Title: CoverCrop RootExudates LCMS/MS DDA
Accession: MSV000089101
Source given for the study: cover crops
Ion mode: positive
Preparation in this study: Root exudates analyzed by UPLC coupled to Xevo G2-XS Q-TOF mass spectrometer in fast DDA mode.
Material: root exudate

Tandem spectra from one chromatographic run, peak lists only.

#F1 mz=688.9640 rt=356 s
main peaks (above 15% of base peak): [646.095 / 666.914 / 553.278 / 610.486 / 579.102 / 451.134 / 588.935 / 479.125 / 425.234 / 525.308]

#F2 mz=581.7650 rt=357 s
main peaks (above 15% of base peak): [247.145 / 219.147 / 120.086 / 219.157 / 346.215 / 120.078 / 86.098]
other peaks (below 15%): [248.148 / 563.196 / 201.166]

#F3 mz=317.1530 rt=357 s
main peaks (above 15% of base peak): [235.107 / 271.095 / 300.107 / 253.065 / 299.161 / 133.107 / 119.083 / 236.117 / 201.101 / 261.068]

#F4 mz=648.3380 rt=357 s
main peaks (above 15% of base peak): [391.693 / 455.354 / 83.088 / 632.278 / 335.213 / 283.121 / 403.139 / 488.871 / 607.255 / 530.026]

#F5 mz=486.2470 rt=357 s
main peaks (above 15% of base peak): [421.000 / 468.311 / 342.127 / 215.100 / 363.085 / 442.255 / 384.273 / 469.295 / 482.657 / 245.201]

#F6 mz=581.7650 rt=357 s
main peaks (above 15% of base peak): [247.144 / 219.147 / 120.080 / 346.214 / 219.158 / 438.839 / 171.062 / 248.153 / 201.172]
other peaks (below 15%): [114.093]

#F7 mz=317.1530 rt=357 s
main peaks (above 15% of base peak): [218.093 / 235.105 / 176.117 / 126.025 / 217.140 / 163.099 / 218.047 / 235.149 / 234.076 / 177.054]

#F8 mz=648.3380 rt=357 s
main peaks (above 15% of base peak): [391.188 / 530.122 / 109.038 / 167.096 / 523.343 / 595.763]

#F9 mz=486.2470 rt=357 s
main peaks (above 15% of base peak): [363.157 / 469.198 / 333.184 / 114.090 / 307.138 / 219.070 / 114.098 / 469.238 / 109.111 / 254.175]

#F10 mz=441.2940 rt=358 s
main peaks (above 15% of base peak): [268.211 / 114.089 / 155.132 / 210.150 / 268.224 / 112.115 / 149.026 / 241.126 / 439.368 / 322.252]

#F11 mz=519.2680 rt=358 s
main peaks (above 15% of base peak): [287.113 / 379.797 / 288.115 / 229.067 / 219.108 / 339.131 / 366.754 / 455.806 / 313.779 / 248.142]

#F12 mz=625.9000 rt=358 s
main peaks (above 15% of base peak): [474.357 / 425.193 / 564.221 / 133.087 / 112.123 / 208.134 / 510.874 / 508.657 / 102.070 / 245.192]
